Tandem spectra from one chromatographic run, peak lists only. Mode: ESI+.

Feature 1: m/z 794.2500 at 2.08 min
[[242.066, 581], [224.055, 999], [212.055, 107], [196.060, 559], [194.045, 157], [181.037, 92], [166.050, 127], [153.055, 36], [137.047, 39]]

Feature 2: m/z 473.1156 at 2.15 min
[[280.012, 85], [270.028, 102], [262.003, 88], [252.020, 82], [248.053, 999], [224.251, 45], [178.050, 43], [166.050, 198], [165.999, 45], [147.045, 53], [84.960, 189]]

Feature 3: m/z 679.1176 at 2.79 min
[[577.430, 41], [487.055, 579], [469.044, 209], [441.690, 48], [431.026, 329], [413.017, 477], [403.034, 999], [395.008, 172], [389.016, 143], [385.023, 779], [367.014, 83], [354.900, 60], [169.941, 39], [85.927, 42]]

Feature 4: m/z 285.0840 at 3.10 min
[[285.084, 999], [260.751, 27], [253.099, 29], [250.878, 27], [244.950, 30], [216.027, 553], [188.032, 235], [165.145, 25], [120.042, 204], [98.060, 41], [92.047, 30]]

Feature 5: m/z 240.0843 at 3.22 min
[[240.085, 185], [172.097, 999], [158.081, 353], [93.984, 23], [87.044, 754]]

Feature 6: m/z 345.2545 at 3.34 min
[[345.254, 999], [276.196, 515], [193.935, 32], [133.088, 155]]

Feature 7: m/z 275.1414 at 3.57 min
[[258.112, 466], [251.943, 32], [248.128, 164], [230.118, 999], [166.980, 27], [130.848, 28]]

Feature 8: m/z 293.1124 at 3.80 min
[[293.113, 999], [166.050, 878], [162.999, 32], [138.055, 67], [101.060, 178]]

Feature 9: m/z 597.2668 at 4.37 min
[[255.159, 128], [195.138, 999], [139.075, 126], [136.039, 216]]

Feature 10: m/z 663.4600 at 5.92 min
[[663.455, 420], [607.392, 398], [551.328, 999], [495.266, 687], [458.488, 49], [439.204, 626], [383.142, 257], [329.765, 53], [327.078, 215], [239.062, 43], [212.842, 58], [93.112, 51]]

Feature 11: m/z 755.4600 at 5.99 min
[[755.461, 999], [600.507, 56], [534.460, 15], [475.220, 256], [453.237, 117], [364.011, 16], [325.211, 248], [320.149, 32], [196.995, 67], [156.964, 194], [124.937, 58], [81.070, 12]]

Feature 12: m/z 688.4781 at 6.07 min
[[688.476, 999], [628.458, 174], [576.350, 60], [516.327, 147], [510.983, 37], [452.695, 36], [308.149, 144], [290.140, 56], [262.145, 42], [253.105, 45], [252.094, 47], [247.130, 44], [244.134, 67], [234.147, 39], [209.112, 43], [209.092, 37], [87.920, 28], [81.904, 27]]

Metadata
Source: Zea mays, Bacillus subtilis
MS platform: Q-Exactive
Preparation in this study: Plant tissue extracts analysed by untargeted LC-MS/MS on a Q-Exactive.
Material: sprout
Time: time point T3
Data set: Corn Time Laps II
